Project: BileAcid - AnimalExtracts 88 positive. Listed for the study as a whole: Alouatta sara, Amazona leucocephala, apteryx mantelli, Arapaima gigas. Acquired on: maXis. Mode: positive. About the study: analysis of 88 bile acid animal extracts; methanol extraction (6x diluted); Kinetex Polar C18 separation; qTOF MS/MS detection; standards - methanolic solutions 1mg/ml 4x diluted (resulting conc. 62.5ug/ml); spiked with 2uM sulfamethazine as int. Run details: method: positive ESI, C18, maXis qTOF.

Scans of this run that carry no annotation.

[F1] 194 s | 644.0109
204.955	5%
373.969	6%
460.962	5%
518.031	5%
562.215	5%
582.014	13%
602.024	59%
603.021	7%
619.962	8%
637.976	5%
639.989	12%
644.012	100%

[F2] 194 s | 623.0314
289.943	5%
331.952	10%
351.960	8%
373.964	4%
393.970	20%
413.975	12%
415.972	12%
455.987	18%
457.985	4%
475.992	18%
477.988	35%
478.987	4%
540.005	96%
541.009	11%
558.017	31%
559.021	4%
623.031	100%

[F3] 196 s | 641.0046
107.966	4%
518.002	12%
540.001	11%
582.014	6%
602.025	100%
603.024	19%
619.979	5%
641.006	6%

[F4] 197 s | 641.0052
100.950	7%
455.989	8%
523.723	6%
602.023	100%
603.034	15%
637.985	6%

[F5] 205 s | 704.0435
582.020	4%
602.025	16%
622.041	7%
644.013	100%
645.013	27%
646.004	6%
685.992	4%

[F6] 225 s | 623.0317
287.947	4%
289.942	5%
331.954	8%
351.958	7%
353.954	4%
393.971	19%
413.976	11%
415.971	11%
455.987	17%
457.982	5%
475.993	19%
477.989	33%
478.987	4%
540.006	90%
541.008	10%
558.017	28%
623.032	100%

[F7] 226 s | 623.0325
269.937	5%
287.947	5%
289.943	7%
290.927	4%
291.939	4%
331.954	12%
351.960	8%
353.955	5%
393.970	22%
395.967	4%
413.977	15%
415.973	13%
455.988	18%
457.984	7%
475.995	22%
477.990	38%
478.987	5%
540.006	100%
541.010	13%
558.018	33%
623.032	98%

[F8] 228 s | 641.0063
290.953	5%
332.994	5%
343.196	6%
518.000	11%
540.005	5%
550.200	5%
562.009	6%
582.015	7%
583.024	7%
596.841	6%
602.025	100%
603.034	17%
604.026	8%
616.223	5%
622.031	7%
641.000	13%

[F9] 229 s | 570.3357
104.107	24%
171.108	6%
175.112	5%
184.073	100%
185.072	5%
253.199	4%
362.111	4%
431.156	4%
433.783	4%
452.251	7%
490.011	5%
518.307	5%
553.322	6%
553.354	5%
570.339	13%

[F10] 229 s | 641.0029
298.959	6%
317.988	6%
427.114	6%
455.988	8%
517.983	7%
538.002	7%
539.996	14%
542.249	11%
543.255	8%
562.002	13%
582.003	8%
602.025	100%
603.029	13%
622.025	6%
641.012	9%

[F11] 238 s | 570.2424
148.005	6%
149.002	2%
171.120	2%
184.074	10%
251.181	2%
277.186	2%
365.283	2%
366.251	1%
375.263	2%
393.291	1%
411.249	2%
491.325	2%
500.241	3%
501.248	2%
518.254	5%
534.229	2%
536.255	5%
537.268	2%
552.233	11%
553.232	7%
554.267	4%
570.240	100%

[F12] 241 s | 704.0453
319.894	4%
356.837	4%
374.847	4%
602.020	5%
622.030	5%
637.008	5%
644.009	100%
645.037	17%

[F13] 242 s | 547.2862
161.026	6%
213.986	7%
428.770	5%
462.956	6%
547.287	100%

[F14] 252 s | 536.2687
126.022	14%
148.005	100%
159.117	10%
199.147	13%
208.063	9%
319.243	9%
337.253	36%
338.255	23%
359.233	13%
377.247	13%
395.258	21%
396.265	13%
413.266	67%
414.264	11%
462.267	50%
463.270	23%
480.279	12%
484.249	80%
485.254	16%
502.257	57%
503.272	12%
520.271	37%

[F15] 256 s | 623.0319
269.937	4%
287.948	4%
289.943	7%
290.928	4%
329.958	4%
331.954	12%
351.960	8%
353.956	5%
373.966	4%
393.971	21%
413.977	14%
415.973	12%
455.987	21%
457.983	5%
475.994	19%
477.990	36%
478.987	4%
540.006	96%
541.010	11%
558.016	31%
623.031	100%

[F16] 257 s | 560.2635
126.021	6%
145.102	13%
159.115	6%
161.134	5%
199.145	6%
201.161	5%
211.147	4%
213.163	9%
215.185	5%
227.181	11%
228.185	4%
241.197	8%
250.108	7%
253.194	10%
255.215	7%
281.225	7%
379.300	16%
380.300	7%
504.314	31%
505.311	11%
506.319	6%
560.261	100%

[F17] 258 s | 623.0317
287.948	4%
289.944	6%
331.954	10%
351.960	7%
353.957	4%
393.971	20%
413.978	14%
415.972	11%
455.988	17%
457.981	5%
475.993	19%
477.990	36%
478.989	4%
540.006	94%
541.010	10%
558.017	31%
623.032	100%

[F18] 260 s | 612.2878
109.101	1%
184.075	2%
256.019	3%
337.252	1%
471.309	1%
475.280	1%
534.199	1%
538.247	1%
540.259	1%
542.283	1%
542.309	1%
556.255	1%
558.258	1%
560.314	1%
576.260	3%
578.242	1%
578.312	1%
594.282	7%
595.279	2%
596.280	1%
610.269	2%
612.288	100%

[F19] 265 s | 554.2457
184.073	14%
199.991	8%
243.172	7%
255.214	5%
375.260	10%
439.318	12%
457.333	21%
458.322	8%
473.322	7%
475.339	74%
476.339	10%
500.281	6%
502.265	15%
508.236	6%
518.222	5%
518.296	8%
520.282	7%
534.190	5%
536.233	14%
537.237	5%
552.344	7%
554.241	100%

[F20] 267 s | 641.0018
146.109	8%
159.066	8%
192.017	9%
217.043	8%
261.052	8%
540.007	9%
582.016	10%
602.021	100%
603.028	17%
641.003	20%

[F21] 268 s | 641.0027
126.017	7%
158.884	8%
161.018	8%
162.917	8%
184.046	9%
252.977	7%
467.184	8%
522.253	7%
540.014	9%
560.546	8%
602.022	100%
603.020	12%
622.157	9%
624.265	11%

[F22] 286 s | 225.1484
105.076	3%
109.066	3%
127.076	3%
132.959	4%
135.018	2%
143.120	8%
149.065	3%
149.094	3%
155.076	3%
167.066	5%
168.078	5%
177.095	7%
178.093	4%
182.098	3%
195.103	17%
210.125	14%
211.140	4%
225.150	100%

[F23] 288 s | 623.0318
289.943	4%
331.954	10%
351.959	5%
353.956	4%
393.970	20%
413.976	13%
415.973	12%
455.988	17%
457.983	4%
475.993	18%
477.989	32%
478.989	4%
540.006	85%
541.009	10%
558.017	29%
623.032	100%

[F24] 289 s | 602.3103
184.077	1%
504.304	1%
526.304	1%
558.235	1%
566.288	1%
576.244	1%
578.281	1%
594.256	1%
596.290	5%
597.293	2%
598.307	1%
599.309	2%
600.283	5%
602.308	100%

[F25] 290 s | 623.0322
289.943	6%
290.928	4%
331.954	9%
333.949	4%
351.961	7%
353.956	4%
393.971	20%
395.966	4%
413.976	13%
415.973	12%
455.988	18%
457.982	5%
475.994	21%
477.989	37%
478.986	4%
540.006	94%
541.010	10%
558.017	31%
623.032	100%

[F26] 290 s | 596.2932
148.004	2%
184.077	1%
526.294	1%
542.262	1%
543.280	1%
544.312	1%
558.228	1%
560.270	2%
561.266	1%
562.306	1%
576.248	1%
578.286	10%
579.290	3%
580.284	1%
594.268	1%
596.292	100%

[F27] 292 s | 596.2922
104.109	2%
184.070	5%
200.998	2%
250.187	2%
256.011	2%
419.205	2%
506.560	2%
526.294	3%
543.274	2%
568.773	2%
570.267	2%
576.260	2%
577.301	2%
578.283	10%
579.270	3%
594.279	8%
596.294	100%

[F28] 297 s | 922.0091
302.137	2%
472.306	20%
473.300	6%
474.305	2%
644.012	2%
666.214	2%
677.966	3%
773.380	2%
922.008	100%

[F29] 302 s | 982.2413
339.268	4%
357.278	100%
358.282	26%
375.289	16%
376.292	5%

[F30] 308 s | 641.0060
104.110	9%
184.076	41%
249.148	22%
354.305	10%
398.177	9%
582.012	20%
602.025	100%
603.260	10%
604.039	13%
639.316	11%

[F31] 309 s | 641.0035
165.056	28%
184.074	34%
249.147	37%
363.155	12%
437.266	11%
455.985	15%
472.343	17%
565.176	12%
593.229	13%
602.020	100%
603.043	19%

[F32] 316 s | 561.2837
140.065	5%
142.938	96%
144.935	7%
148.001	6%
160.950	4%
265.002	4%
441.331	8%
442.335	4%
528.295	6%
559.271	4%
561.282	100%

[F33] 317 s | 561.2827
109.100	3%
131.044	3%
142.939	69%
143.935	3%
148.005	41%
161.129	4%
183.963	5%
201.164	3%
342.173	3%
381.324	3%
441.325	3%
506.328	10%
507.325	9%
528.312	61%
529.317	11%
546.324	10%
561.283	100%

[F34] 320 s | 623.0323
269.936	5%
287.947	5%
289.943	6%
290.926	4%
329.958	5%
331.953	13%
351.960	9%
353.955	4%
393.970	22%
395.965	4%
413.977	14%
415.972	12%
455.988	19%
457.985	7%
475.994	21%
477.989	39%
478.988	5%
540.006	99%
541.010	13%
558.016	32%
623.032	100%

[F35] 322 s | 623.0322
289.945	5%
291.938	4%
311.946	4%
331.953	10%
351.962	7%
353.954	4%
373.963	4%
393.970	18%
395.967	4%
413.976	12%
415.974	12%
455.987	16%
457.983	5%
475.994	20%
477.990	35%
478.985	4%
540.006	91%
541.008	10%
558.017	32%
559.020	4%
623.032	100%

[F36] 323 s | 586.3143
97.064	1%
104.098	1%
130.048	1%
252.951	1%
257.099	1%
329.245	1%
343.293	1%
486.368	1%
558.022	3%
560.052	1%
584.303	5%
586.316	100%

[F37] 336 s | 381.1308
131.975	5%
184.073	7%
188.074	5%
201.019	5%
270.928	5%
299.194	4%
333.942	5%
381.129	100%

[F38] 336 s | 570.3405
104.109	11%
184.073	100%
185.076	9%
210.085	5%
222.090	11%
239.090	4%
256.098	12%
299.114	8%
312.123	5%
341.154	4%

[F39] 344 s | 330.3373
104.076	6%
213.023	6%
216.131	5%
229.110	6%
239.087	6%
274.060	6%
312.327	14%
330.334	100%

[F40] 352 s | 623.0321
269.937	4%
289.944	6%
331.954	11%
351.959	8%
353.958	4%
393.970	19%
413.977	10%
415.970	12%
455.986	18%
457.984	5%
475.994	18%
477.990	33%
478.989	4%
540.006	88%
541.011	9%
558.018	31%
559.018	4%
623.032	100%

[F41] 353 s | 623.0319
204.974	4%
269.938	4%
287.949	4%
289.945	7%
290.929	4%
291.940	4%
331.953	10%
351.961	8%
353.955	4%
373.966	4%
393.970	22%
413.978	14%
415.973	12%
455.988	20%
457.982	7%
475.995	22%
477.989	39%
478.988	4%
540.007	96%
541.009	13%
558.016	33%
623.032	100%

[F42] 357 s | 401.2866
95.087	10%
115.961	13%
131.974	5%
133.970	34%
135.117	7%
146.120	5%
151.979	10%
220.923	6%
222.033	5%
247.931	8%
250.918	9%
264.929	6%
278.001	6%
283.260	59%
284.260	8%
285.949	6%
371.965	8%
373.957	5%
393.969	5%
399.304	5%
401.290	100%

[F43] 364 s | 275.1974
115.055	5%
133.066	5%
133.105	8%
135.078	9%
137.056	13%
157.103	6%
160.088	11%
161.096	100%
162.099	7%
163.076	8%
165.058	20%
166.055	8%
175.112	39%
179.104	35%
180.110	8%
185.092	6%
188.149	5%
203.106	22%
221.114	21%
222.125	5%
251.039	5%
275.199	5%

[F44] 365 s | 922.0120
131.968	3%
143.095	2%
184.072	11%
298.207	3%
299.163	8%
371.171	3%
452.979	3%
644.010	6%
677.990	2%
790.025	2%
922.011	100%

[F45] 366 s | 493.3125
104.109	1%
127.035	1%
142.058	1%
155.040	1%
155.064	2%
156.078	1%
171.062	1%
172.080	1%
184.075	10%
199.150	1%
200.101	1%
259.109	1%
276.153	1%
369.235	1%
381.180	1%
390.863	1%
493.313	100%

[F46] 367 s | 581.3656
184.074	100%
185.075	10%
581.364	93%

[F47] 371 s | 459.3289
124.998	6%
137.098	4%
154.021	5%
184.074	12%
191.944	4%
268.964	5%
401.178	4%
459.330	100%

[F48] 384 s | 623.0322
184.073	9%
269.936	4%
289.943	6%
331.954	13%
333.949	4%
351.960	9%
353.957	5%
373.964	4%
393.971	21%
395.966	4%
413.977	14%
415.972	16%
455.987	19%
457.984	6%
475.994	25%
477.989	41%
478.990	5%
540.006	97%
541.009	11%
558.018	31%
623.031	100%

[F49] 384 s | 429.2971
176.954	5%
184.075	6%
226.176	6%
311.295	100%
312.297	8%
324.327	23%
325.330	8%
330.812	7%
411.326	10%
429.302	30%

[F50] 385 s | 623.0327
184.072	7%
269.937	5%
289.942	8%
291.938	5%
331.952	10%
333.951	4%
351.959	9%
353.957	4%
373.963	4%
393.969	24%
413.976	15%
415.973	15%
455.987	21%
457.983	7%
475.994	23%
477.990	41%
478.988	5%
540.006	100%
541.009	11%
558.017	33%
623.032	99%

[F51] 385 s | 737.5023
111.008	1%
177.111	2%
184.072	3%
413.262	1%
553.154	1%
557.117	1%
654.138	1%
658.107	1%
676.399	1%
683.459	1%
735.520	1%
737.503	100%

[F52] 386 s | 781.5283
152.981	1%
172.974	1%
177.117	1%
184.072	5%
450.327	1%
482.193	1%
548.761	1%
781.527	100%

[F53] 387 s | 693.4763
184.073	14%
185.078	1%
622.020	1%
693.475	100%

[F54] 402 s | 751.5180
133.084	1%
134.091	1%
177.109	1%
184.075	3%
395.197	1%
478.344	1%
751.517	100%

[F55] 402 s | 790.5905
125.001	5%
131.072	10%
133.085	100%
133.971	5%
134.089	5%
177.113	75%
183.214	7%
184.073	38%
265.159	8%
283.185	5%
295.252	5%
309.192	8%
353.216	9%
489.354	23%
547.329	5%
591.353	33%
592.361	12%
602.019	7%
613.345	18%
614.370	8%
672.413	17%
790.589	13%

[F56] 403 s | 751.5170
184.074	2%
751.518	100%

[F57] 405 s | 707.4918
133.083	1%
140.072	1%
151.080	1%
184.073	10%
217.126	1%
525.292	1%
644.014	1%
707.490	100%

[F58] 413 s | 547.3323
263.046	12%
319.109	48%
320.112	8%
375.171	100%
376.177	24%
377.184	4%
393.180	4%
431.234	31%
432.231	5%
509.279	38%

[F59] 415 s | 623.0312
287.944	4%
289.944	6%
290.928	4%
331.954	12%
351.960	7%
353.956	5%
371.970	4%
373.966	5%
393.970	23%
395.968	4%
413.978	13%
415.973	14%
455.988	22%
457.983	6%
475.995	23%
477.989	37%
478.988	5%
540.006	100%
541.008	14%
558.017	33%
623.033	100%

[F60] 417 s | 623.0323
287.948	5%
289.945	8%
331.952	13%
333.949	5%
351.958	7%
353.955	5%
393.971	25%
413.977	15%
415.970	15%
455.988	18%
457.984	6%
475.993	24%
477.989	41%
478.989	5%
540.005	100%
541.010	12%
558.018	32%
623.032	98%
